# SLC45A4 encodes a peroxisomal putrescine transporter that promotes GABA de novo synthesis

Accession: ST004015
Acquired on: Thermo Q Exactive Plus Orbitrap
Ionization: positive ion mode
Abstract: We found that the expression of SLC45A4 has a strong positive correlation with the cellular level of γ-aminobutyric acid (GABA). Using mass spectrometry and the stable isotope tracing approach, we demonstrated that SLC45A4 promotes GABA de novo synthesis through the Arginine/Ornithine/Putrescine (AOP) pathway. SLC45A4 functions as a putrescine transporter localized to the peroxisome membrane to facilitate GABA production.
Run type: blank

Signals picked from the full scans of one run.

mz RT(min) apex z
299.970 15.64 2.6e4 -
73.077 15.64 3.2e4 -
404.992 15.65 2.7e4 -
159.016 15.66 2.4e4 -
202.056 15.67 2.9e4 -
222.112 15.67 2.3e4 -
219.017 15.68 2.9e4 -
85.042 15.68 2.7e4 -
127.123 15.68 2.2e4 -
240.999 15.69 3.3e4 -
260.001 15.69 2.2e4 -
112.087 15.70 4.0e4 -
147.162 15.70 3.8e4 -
362.901 15.72 3.1e4 -
224.128 15.73 2.4e4 -
152.070 15.73 2.3e4 -
76.076 15.74 2.4e4 -
180.894 15.75 2.8e4 -
117.066 15.76 3.2e4 -
235.117 15.76 3.1e4 -
270.884 15.76 2.2e4 -
382.940 15.76 2.8e4 -
218.984 15.76 2.5e4 -
138.055 15.76 2.3e4 -
142.134 15.77 2.6e4 -
262.888 15.77 2.3e4 -
322.919 15.78 5.0e4 -
404.923 15.78 3.1e4 -
218.934 15.78 2.7e4 -
174.112 15.79 3.5e4 -
210.133 15.80 2.2e4 -
166.107 15.80 4.1e4 -
164.092 15.82 2.7e4 -
132.077 15.82 2.4e4 -
148.097 15.83 3.3e4 -
184.097 15.84 2.2e4 -
284.879 15.84 3.0e4 -
114.066 15.84 2.8e4 -
239.665 15.84 2.1e4 -
123.085 15.85 3.2e4 -
